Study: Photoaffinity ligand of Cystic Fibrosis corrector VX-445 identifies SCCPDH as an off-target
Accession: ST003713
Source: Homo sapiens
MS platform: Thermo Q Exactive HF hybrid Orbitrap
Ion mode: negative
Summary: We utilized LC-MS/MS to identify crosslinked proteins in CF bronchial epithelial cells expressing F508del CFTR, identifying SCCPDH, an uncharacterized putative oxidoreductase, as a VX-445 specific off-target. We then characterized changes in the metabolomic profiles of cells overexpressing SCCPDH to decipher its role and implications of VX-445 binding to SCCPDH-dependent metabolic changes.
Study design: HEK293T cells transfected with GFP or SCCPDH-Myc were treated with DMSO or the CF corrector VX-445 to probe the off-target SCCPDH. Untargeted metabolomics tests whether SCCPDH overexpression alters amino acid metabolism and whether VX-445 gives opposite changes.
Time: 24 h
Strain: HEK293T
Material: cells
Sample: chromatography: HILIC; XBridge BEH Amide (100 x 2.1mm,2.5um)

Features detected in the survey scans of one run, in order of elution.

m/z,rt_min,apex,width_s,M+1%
129.866,4.29,3.6e4,3,-
575.120,4.29,3.1e4,4,-
364.997,4.29,3.0e4,3,-
196.811,4.29,2.1e5,7,-
179.840,4.29,1.9e5,2,-
181.837,4.29,1.9e5,2,-
160.061,4.29,1.8e5,3,-
209.833,4.29,1.4e5,3,-
197.802,4.29,7.8e4,7,-
215.886,4.29,7.0e4,3,-
183.834,4.29,6.2e4,2,-
203.844,4.29,4.7e4,3,-
199.810,4.29,4.4e4,6,-
579.108,4.30,2.5e5,4,-
161.849,4.30,5.9e4,3,-
163.846,4.30,5.1e4,3,-
168.077,4.30,5.0e4,4,-
177.912,4.30,4.5e4,7,-
223.900,4.30,4.2e4,7,-
217.865,4.30,4.1e4,3,-
270.065,4.30,2.0e5,12,30
118.000,4.30,7.9e4,4,-
149.045,4.30,3.9e4,8,-
146.045,4.31,2.4e5,1,-
159.845,4.31,1.9e5,2,-
139.019,4.31,1.7e5,6,7
195.814,4.31,1.6e5,2,-
195.818,4.31,4.4e4,1,-
199.809,4.31,4.3e4,4,-
197.038,4.31,3.3e4,2,-
199.035,4.31,3.1e4,3,-
116.003,4.31,9.6e4,4,-
306.041,4.31,9.4e4,3,-
195.805,4.31,7.4e4,4,-
199.799,4.31,3.6e4,7,-
152.883,4.31,3.2e4,5,-
150.886,4.31,3.1e4,4,-
333.092,4.31,2.8e4,6,-
303.050,4.32,1.3e5,5,-
174.839,4.32,9.3e4,3,-
299.866,4.32,4.7e4,1,-
223.839,4.32,2.8e4,4,-
195.816,4.33,8.4e4,7,-
399.010,4.33,3.7e4,11,-
331.022,4.33,2.7e4,17,-
159.844,4.33,2.2e5,13,-
305.047,4.33,3.7e4,5,-
297.065,4.33,3.2e4,4,-
94.925,4.34,2.8e5,2,-
195.806,4.34,6.4e4,8,-
160.837,4.34,4.6e4,3,-
299.016,4.34,4.0e4,4,-
289.012,4.34,2.8e4,6,-
259.823,4.34,2.6e4,4,-
96.969,4.34,2.2e5,2,-
220.988,4.34,4.5e4,6,-
252.994,4.34,4.3e4,10,-
334.997,4.34,3.0e4,4,-
447.028,4.34,2.8e4,8,-
166.833,4.34,2.2e5,14,13
163.839,4.34,2.1e5,16,-
256.822,4.34,1.5e5,16,22
136.862,4.34,8.4e4,4,-
333.800,4.34,2.6e4,8,-
413.026,4.34,2.6e4,5,-
351.102,4.35,2.2e5,6,-
165.836,4.35,6.9e4,13,-
195.817,4.35,4.7e4,3,-
210.931,4.35,4.3e4,2,-
213.871,4.35,3.3e4,14,-
308.116,4.35,2.2e5,6,7
235.003,4.35,6.0e4,14,-
319.002,4.35,4.2e4,3,-
226.049,4.35,4.2e4,5,-
389.076,4.35,3.5e4,5,-
449.007,4.35,3.0e4,3,-
96.970,4.36,2.5e5,8,-
134.865,4.36,1.3e5,14,-
309.108,4.36,6.6e4,6,-
201.040,4.36,3.3e4,4,-
249.019,4.36,3.1e4,4,-
281.005,4.36,2.6e4,2,-
229.134,4.36,1.2e5,6,23
150.041,4.36,5.8e4,3,-
202.997,4.36,4.4e4,6,-
302.991,4.36,2.7e4,7,-
191.069,4.36,2.5e4,4,-
288.908,4.37,2.5e4,4,-
387.079,4.37,9.5e4,7,-
102.056,4.37,7.7e4,5,-
352.105,4.37,4.2e4,6,-
128.035,4.37,4.0e4,6,-
846.019,4.37,3.3e4,3,-
483.009,4.37,2.9e4,2,-
357.000,4.37,2.6e4,4,-
176.949,4.37,2.6e4,9,-
267.010,4.38,5.9e4,4,-
154.868,4.38,5.9e4,12,-
137.891,4.38,3.5e4,6,-
167.836,4.38,3.4e4,2,-
136.862,4.38,9.4e4,11,-
154.947,4.38,4.3e4,4,-
174.953,4.38,3.8e4,5,-
168.835,4.38,3.7e4,1,-
283.817,4.38,3.4e4,5,-
94.995,4.38,3.0e4,2,-
128.996,4.38,3.0e4,6,-
135.894,4.39,7.4e4,11,-
210.931,4.39,5.1e4,6,-
349.013,4.39,3.7e4,9,-
226.968,4.39,2.9e4,6,-
285.814,4.39,2.8e4,8,-
99.926,4.39,2.7e4,16,-
185.038,4.39,2.5e4,14,-
172.957,4.39,6.6e4,8,-
194.905,4.39,4.4e4,10,-
694.003,4.39,2.9e4,6,-
367.003,4.40,3.3e4,8,-
208.934,4.40,1.7e5,11,-
187.072,4.40,6.1e4,6,-
286.912,4.40,3.0e4,7,-
524.300,4.41,5.2e4,6,39
132.899,4.41,3.5e4,11,-
168.836,4.41,3.3e4,3,-
160.844,4.41,1.5e5,2,-
89.970,4.41,2.7e4,3,-
317.007,4.41,5.3e4,16,-
236.929,4.41,3.2e4,9,-
323.107,4.41,2.6e4,3,-
837.010,4.41,2.6e4,3,-
160.838,4.42,5.4e4,4,-
371.015,4.42,2.7e4,11,-
151.873,4.42,2.6e4,9,-
174.946,4.42,5.9e4,11,-
330.919,4.42,2.8e4,8,-
92.928,4.43,2.6e5,2,-
100.933,4.43,1.2e5,12,-
177.903,4.43,2.9e4,8,-
195.976,4.43,2.9e4,7,-
267.848,4.43,3.7e4,6,-
195.816,4.43,3.4e4,3,-
297.823,4.43,3.0e4,4,-
220.853,4.43,2.9e4,6,-
180.859,4.43,2.9e4,13,-
209.934,4.43,2.6e4,6,-
944.014,4.44,3.8e4,4,-
836.676,4.44,2.9e4,3,-
219.845,4.44,2.6e5,15,-
381.019,4.44,3.2e4,16,-
132.867,4.44,2.3e5,2,-
221.842,4.44,1.5e5,16,-
160.846,4.44,5.2e4,2,-
178.858,4.44,2.6e4,6,-
838.008,4.45,4.6e4,7,-
168.836,4.45,4.1e4,3,-
317.830,4.45,5.5e4,11,-
142.972,4.45,5.1e4,9,-
302.710,4.45,4.1e4,11,-
840.005,4.45,3.6e4,4,-
837.343,4.45,2.6e4,5,-
162.835,4.46,5.6e4,6,-
197.803,4.46,4.2e4,4,-
195.816,4.46,3.3e4,1,-
136.891,4.46,1.9e5,12,-
160.845,4.46,6.1e4,10,-
836.012,4.46,3.0e4,7,-
157.862,4.47,5.3e4,13,-
285.001,4.47,4.9e4,17,-
87.973,4.47,4.1e4,7,-
126.880,4.47,2.6e4,3,-
340.683,4.47,1.4e5,12,-
160.838,4.47,5.7e4,6,-
162.834,4.47,5.1e4,4,-
140.975,4.47,4.9e4,9,-
304.707,4.48,6.3e4,11,-
115.920,4.48,3.3e4,9,-
213.879,4.48,5.5e4,8,-
265.851,4.48,4.7e4,8,-
342.680,4.49,1.2e5,11,-
191.816,4.49,6.8e4,9,-
160.838,4.49,4.6e4,3,-
177.844,4.49,3.5e4,10,-
144.923,4.49,3.2e4,11,-
118.899,4.49,2.8e4,13,-
155.865,4.49,2.8e5,12,-
132.867,4.49,2.4e5,1,-
166.017,4.49,1.5e5,9,-
344.678,4.49,5.4e4,10,-
306.704,4.49,4.4e4,10,-
117.019,4.49,3.2e4,4,-
338.686,4.50,7.3e4,12,-
137.873,4.50,5.7e4,7,-
215.033,4.50,3.4e4,6,-
176.836,4.50,3.3e4,11,-
128.996,4.50,2.5e4,6,-
132.867,4.51,2.8e5,3,-
172.830,4.51,3.7e4,16,-
210.931,4.51,3.5e4,3,-
136.892,4.51,2.5e4,10,-
315.833,4.51,7.6e4,9,-
170.833,4.51,7.0e4,15,-
195.815,4.51,6.6e4,5,-
134.864,4.51,1.9e5,15,-
261.813,4.51,1.2e5,16,-
211.874,4.51,4.3e4,14,-
202.802,4.51,3.8e4,1,-
335.797,4.51,3.5e4,2,-
167.835,4.51,3.1e4,6,-
185.006,4.51,2.9e4,13,-
173.842,4.51,2.8e4,7,-
286.996,4.51,2.8e4,5,-
363.029,4.51,2.6e4,5,-
156.865,4.52,3.8e4,6,-
299.866,4.52,3.6e4,5,-
169.833,4.52,3.5e4,2,-
188.981,4.52,2.6e4,7,-
258.819,4.52,1.7e5,15,15
132.946,4.52,1.1e5,5,-
261.892,4.52,4.5e4,7,-
177.913,4.52,4.1e4,7,-
139.870,4.52,3.9e4,6,-
253.827,4.53,1.6e5,15,-
297.869,4.53,4.0e4,4,-
136.861,4.53,2.6e4,15,-
221.903,4.53,1.4e5,18,-
78.959,4.53,1.2e5,14,-
150.886,4.53,3.4e4,2,-
159.845,4.54,2.5e5,2,-
174.839,4.54,9.0e4,6,-
170.829,4.54,4.2e4,4,-
134.943,4.54,3.7e4,4,-
263.889,4.54,2.9e4,7,-
172.842,4.54,9.2e4,9,-
96.922,4.54,7.9e4,5,-
119.907,4.54,2.5e4,5,-
70.946,4.55,9.5e4,8,-
72.943,4.55,7.3e4,13,-
197.038,4.55,5.3e4,2,-
119.997,4.55,2.7e4,2,-
116.003,4.55,1.5e5,3,-
118.000,4.55,1.1e5,3,-
283.069,4.55,8.6e4,3,-
215.868,4.55,5.8e4,4,-
127.870,4.55,2.5e5,4,-
199.035,4.55,6.1e4,2,-
152.883,4.55,6.0e4,4,-
256.994,4.55,4.0e4,3,-
154.928,4.55,4.0e4,4,-
278.073,4.55,3.7e4,2,-
152.002,4.55,3.6e4,4,-
254.997,4.55,3.3e4,2,-
210.842,4.55,2.7e4,1,-
179.840,4.56,1.8e5,2,-
209.833,4.56,1.7e5,3,-
161.849,4.56,5.8e4,4,-
280.070,4.56,4.7e4,2,-
215.886,4.56,4.4e4,4,-
597.305,4.56,4.2e4,5,-
129.867,4.56,4.1e4,3,-
203.844,4.56,3.4e4,3,-
158.846,4.56,2.0e5,2,-
181.837,4.56,1.7e5,3,-
203.799,4.56,1.0e5,6,-
197.802,4.56,8.6e4,6,-
195.805,4.56,6.9e4,2,-
163.846,4.56,6.2e4,3,-
124.991,4.56,3.7e4,10,-
123.877,4.56,3.3e4,2,-
198.808,4.57,2.7e5,2,-
196.811,4.57,2.1e5,2,-
197.814,4.57,6.6e4,2,-
183.834,4.57,6.0e4,3,-
217.865,4.57,3.4e4,4,-
469.712,4.57,4.4e4,2,-
213.889,4.58,6.7e4,4,-
441.681,4.58,6.2e4,3,-
467.716,4.58,3.9e4,2,-
471.710,4.58,3.1e4,2,-
197.803,4.58,7.7e4,1,-
195.806,4.58,5.5e4,2,-
443.678,4.58,4.1e4,2,-
445.676,4.58,2.7e4,2,-
439.685,4.58,5.3e4,3,-
197.816,4.58,3.0e4,6,-
437.688,4.58,2.7e4,2,-
112.985,4.59,2.5e5,2,-
315.833,4.61,5.7e4,6,15
102.957,4.62,3.1e4,7,-
189.059,4.63,6.7e4,2,-
146.938,4.63,3.2e4,14,-
189.858,4.63,2.9e4,6,-
246.015,4.64,5.4e4,6,11
267.997,4.65,4.6e4,7,-
189.059,4.65,1.2e5,1,-
141.867,4.65,2.5e4,4,-
187.861,4.65,4.6e4,7,-
348.898,4.66,5.6e4,3,-
350.895,4.66,5.0e4,4,-
421.085,4.66,2.6e4,4,-
106.041,4.67,6.9e4,1,-
136.862,4.68,5.2e4,8,-
210.038,4.68,4.7e4,6,-
170.833,4.68,2.5e4,7,-
170.045,4.68,4.7e4,7,-
182.991,4.68,2.8e4,5,-
399.102,4.68,2.8e4,4,-
102.056,4.69,2.7e4,6,-
144.066,4.69,7.8e4,8,-
115.003,4.69,2.8e5,5,-
172.962,4.69,3.1e4,6,-
599.322,4.70,1.9e5,7,29
128.035,4.71,1.5e5,8,-
71.014,4.72,2.9e4,6,-
164.071,4.72,2.8e5,1,-
106.041,4.73,1.1e5,1,-
271.062,4.75,1.3e5,9,-
597.306,4.76,4.0e4,5,-
264.060,4.78,7.1e4,9,-
146.965,4.78,3.5e4,12,-
367.004,4.78,3.4e4,22,-
116.050,4.80,6.8e4,8,-
207.107,4.80,5.8e4,8,-
204.086,4.80,4.7e4,8,-
259.001,4.80,5.0e4,40,-
142.050,4.80,4.5e4,4,-
94.995,4.80,4.4e4,16,-
432.174,4.81,4.7e4,7,27
393.035,4.81,4.5e4,7,-
391.001,4.81,3.2e4,20,-
410.192,4.81,3.1e4,6,-
291.007,4.81,5.3e4,19,-
409.218,4.81,4.1e4,4,-
437.023,4.81,2.9e4,24,-
487.020,4.81,2.5e4,24,-
435.192,4.82,8.2e4,7,25
273.017,4.82,4.0e4,20,-
146.045,4.82,6.4e4,6,-
235.003,4.82,4.5e4,20,-
571.290,4.83,5.1e4,5,-
413.211,4.83,4.8e4,7,30
317.007,4.83,4.2e4,20,-
299.016,4.83,3.6e4,12,-
185.006,4.83,2.7e4,16,-
274.089,4.83,1.6e5,11,11
116.928,4.83,1.5e5,17,-
267.010,4.83,4.6e4,19,-
172.117,4.83,3.9e4,5,-
333.018,4.83,3.0e4,20,-
381.020,4.83,2.7e4,13,-
154.088,4.84,1.3e5,8,-
170.987,4.84,5.5e4,38,-
174.126,4.84,4.0e4,8,-
152.996,4.84,3.7e4,21,-
180.989,4.84,2.9e4,19,-
359.056,4.85,1.7e5,8,-
181.991,4.85,1.2e5,7,9
232.932,4.85,5.1e4,12,-
285.001,4.85,4.6e4,20,-
271.070,4.85,4.3e4,10,-
202.997,4.85,3.7e4,9,-
301.012,4.85,2.8e4,15,-
128.996,4.85,2.7e4,21,-
254.990,4.85,2.6e4,18,-
229.048,4.85,2.6e4,9,-
342.076,4.85,2.5e4,12,-
147.044,4.85,7.4e4,8,-
351.005,4.85,5.3e4,7,-
323.014,4.85,4.5e4,21,-
341.004,4.85,4.3e4,23,-
226.995,4.85,3.8e4,40,-
305.023,4.85,2.9e4,17,-
431.016,4.85,2.7e4,20,-
129.019,4.86,7.7e4,9,-
349.013,4.86,3.9e4,17,-
433.012,4.86,2.8e4,40,-
241.010,4.86,4.6e4,16,-
130.992,4.86,4.4e4,21,-
209.004,4.86,3.7e4,16,-
387.026,4.86,3.1e4,16,-
92.996,4.87,1.2e5,23,-
187.941,4.87,1.1e5,12,-
116.995,4.87,2.6e4,18,-
232.059,4.87,6.9e4,12,-
131.009,4.87,2.8e4,6,-
176.998,4.87,3.9e4,14,-
319.002,4.87,3.7e4,28,-
352.186,4.88,4.5e4,6,-
336.993,4.88,2.7e4,38,-
144.991,4.88,5.7e4,13,-
308.998,4.88,3.6e4,42,23
148.033,4.88,2.5e4,7,-
215.033,4.89,1.5e5,9,-
217.030,4.89,5.3e4,8,-
194.988,4.89,3.4e4,14,-
240.109,4.89,2.3e5,9,12
145.014,4.89,1.0e5,8,-
94.995,4.89,4.3e4,7,-
101.024,4.89,4.1e4,7,-
136.862,4.89,3.7e4,6,-
172.117,4.89,2.9e4,4,-
